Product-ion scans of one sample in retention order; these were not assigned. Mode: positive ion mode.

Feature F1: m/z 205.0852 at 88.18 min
mass      I
-------------------
121.157   7
131.065   12
135.017   5
145.092   14
147.016   8
149.071   100
151.173   4
164.133   39
187.140   43
188.072   13

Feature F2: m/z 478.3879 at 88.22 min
mass      I
-------------------
95.086    4
109.101   6
123.116   4
167.993   6
263.901   9
294.282   4
304.903   15
322.913   32
360.838   36
419.851   100

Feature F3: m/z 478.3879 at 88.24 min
mass      I
-------------------
377.252   13
418.495   21
419.371   10
420.337   17
421.374   16
442.390   12
443.458   20
459.490   11
460.399   100
461.467   65

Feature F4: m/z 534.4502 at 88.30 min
mass      I
-------------------
385.265   20
449.152   14
474.174   37
475.181   17
476.361   17
498.586   10
499.442   15
515.880   10
516.569   100
517.435   80

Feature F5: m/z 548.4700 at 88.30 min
mass      I
-------------------
112.132   68
133.085   100
145.861   67
203.167   64
250.065   90
322.077   71
401.064   68
456.783   63
460.956   87
481.370   67

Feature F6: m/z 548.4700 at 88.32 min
mass      I
-------------------
418.274   10
463.497   12
471.419   14
474.703   12
475.510   47
488.235   25
489.411   11
530.587   100
531.452   72
532.131   13

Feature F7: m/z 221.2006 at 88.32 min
mass      I
-------------------
160.926   1
165.054   1
179.106   1
193.122   1
203.142   1
221.201   100

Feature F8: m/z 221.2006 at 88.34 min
mass      I
-------------------
118.115   10
149.122   10
157.069   9
161.092   26
163.165   24
175.160   17
179.201   15
193.192   15
203.217   100
204.246   8

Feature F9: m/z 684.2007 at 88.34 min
mass      I
-------------------
149.045   45
221.084   35
225.042   40
239.094   21
285.009   36
299.061   23
341.017   52
355.069   32
359.028   100
552.606   83

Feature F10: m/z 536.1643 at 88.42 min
mass      I
-------------------
149.045   48
167.055   15
221.084   11
281.051   57
299.061   100
344.976   20
359.028   15
415.036   45
417.856   12
476.869   13

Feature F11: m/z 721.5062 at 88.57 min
mass      I
-------------------
106.887   6
109.102   7
184.073   100
185.076   13
188.994   5
329.179   7
340.894   6
385.174   6
410.120   6
650.951   7

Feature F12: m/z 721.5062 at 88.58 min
mass      I
-------------------
580.640   13
595.487   43
617.344   16
636.567   17
661.635   39
663.642   27
683.350   14
685.623   27
703.527   100
704.746   52

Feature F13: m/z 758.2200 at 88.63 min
mass      I
-------------------
149.044   27
184.073   100
221.083   17
225.042   15
281.050   24
299.061   40
341.017   14
355.069   12
359.027   26
415.035   16

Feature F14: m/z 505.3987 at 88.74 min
mass      I
-------------------
281.117   10
283.091   21
417.146   14
445.405   34
447.444   15
469.363   11
487.452   100
488.468   26
489.176   15
497.046   23

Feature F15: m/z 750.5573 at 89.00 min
mass      I
-------------------
364.275   65
387.170   45
390.362   35
626.831   41
665.196   27
690.518   28
707.484   29
715.740   31
732.822   100
733.773   46

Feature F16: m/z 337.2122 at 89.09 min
mass      I
-------------------
249.129   6
277.237   16
279.305   8
291.263   11
293.185   11
295.244   14
301.328   15
309.227   7
319.333   100
320.366   19

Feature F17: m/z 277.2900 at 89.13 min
mass      I
-------------------
132.175   33
146.150   100
146.834   5
221.262   3
235.225   4
259.217   12
260.234   3
277.289   4

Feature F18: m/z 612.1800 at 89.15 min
mass      I
-------------------
149.044   14
221.084   24
239.094   15
285.009   10
299.061   15
301.058   11
355.069   63
356.070   38
357.067   100
417.034   13

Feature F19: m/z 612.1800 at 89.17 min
mass      I
-------------------
221.064   4
281.154   4
283.186   7
355.077   56
356.104   35
357.063   100
373.115   7
579.289   6
594.601   8
595.452   14

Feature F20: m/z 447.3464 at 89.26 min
mass      I
-------------------
85.069    11
99.052    9
141.045   54
148.987   4
289.076   100
307.142   27
429.483   3
431.035   8

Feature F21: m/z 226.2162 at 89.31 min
mass      I
-------------------
100.119   33
123.122   5
136.084   4
150.137   20
166.085   100
167.157   95
185.033   3
191.184   3
208.204   36
209.219   14

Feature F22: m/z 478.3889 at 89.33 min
mass      I
-------------------
102.128   5
106.888   4
167.992   9
226.216   4
263.900   7
304.902   10
322.913   34
360.838   35
419.851   100
478.384   5

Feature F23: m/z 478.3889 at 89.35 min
mass      I
-------------------
391.363   8
415.342   9
418.317   22
419.336   27
420.461   24
421.399   8
442.457   8
443.403   7
460.362   100
461.483   76

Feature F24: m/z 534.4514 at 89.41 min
mass      I
-------------------
385.379   15
474.178   22
475.310   23
476.455   13
489.827   14
492.449   12
498.458   12
499.293   11
516.492   100
517.529   48

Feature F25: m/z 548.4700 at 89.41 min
mass      I
-------------------
93.039    57
95.086    55
109.101   67
120.996   100
123.120   57
137.006   60
201.806   64
279.040   59
450.380   60
489.192   62

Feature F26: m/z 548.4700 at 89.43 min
mass      I
-------------------
461.305   13
463.181   15
475.571   86
488.411   28
489.432   18
490.387   18
491.446   15
530.550   100
531.428   71
540.224   26

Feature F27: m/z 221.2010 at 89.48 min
mass      I
-------------------
160.926   1
165.055   1
193.121   1
221.201   100

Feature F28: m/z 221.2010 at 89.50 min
mass      I
-------------------
81.024    8
109.128   8
147.143   12
150.147   19
151.169   11
160.991   26
163.174   24
179.127   10
193.167   19
203.107   100

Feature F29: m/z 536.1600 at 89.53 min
mass      I
-------------------
149.045   42
167.055   12
221.084   10
223.063   10
281.051   61
299.061   100
344.976   15
359.028   15
415.036   56
476.870   20

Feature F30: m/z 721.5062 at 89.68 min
mass      I
-------------------
97.880    6
111.988   5
168.084   5
184.073   100
371.163   8
427.513   5
435.499   5
469.196   8
473.407   5
595.331   12

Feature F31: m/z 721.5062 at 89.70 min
mass      I
-------------------
533.263   25
551.473   25
595.447   25
661.112   37
661.917   30
685.428   28
686.769   21
702.913   83
703.701   100
704.683   58

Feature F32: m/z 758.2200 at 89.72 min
mass      I
-------------------
149.044   20
184.073   100
221.084   14
281.050   25
299.061   41
341.017   13
355.069   22
359.028   26
415.035   27
429.088   12

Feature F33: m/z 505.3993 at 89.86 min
mass      I
-------------------
283.137   19
373.282   10
417.183   17
428.290   11
445.309   17
447.383   14
487.361   100
488.365   14
489.192   11
497.077   20

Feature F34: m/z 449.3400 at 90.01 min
mass      I
-------------------
141.093   45
142.158   22
289.031   17
290.159   64
291.218   49
309.261   23
389.281   19
391.325   19
431.396   100
432.268   24

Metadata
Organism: Homo sapiens
MS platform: LTQ Orbitrap Velos
Material: primary lung fibroblasts
Time: 12 h
Treatment: icMERS-CoV infection
Method: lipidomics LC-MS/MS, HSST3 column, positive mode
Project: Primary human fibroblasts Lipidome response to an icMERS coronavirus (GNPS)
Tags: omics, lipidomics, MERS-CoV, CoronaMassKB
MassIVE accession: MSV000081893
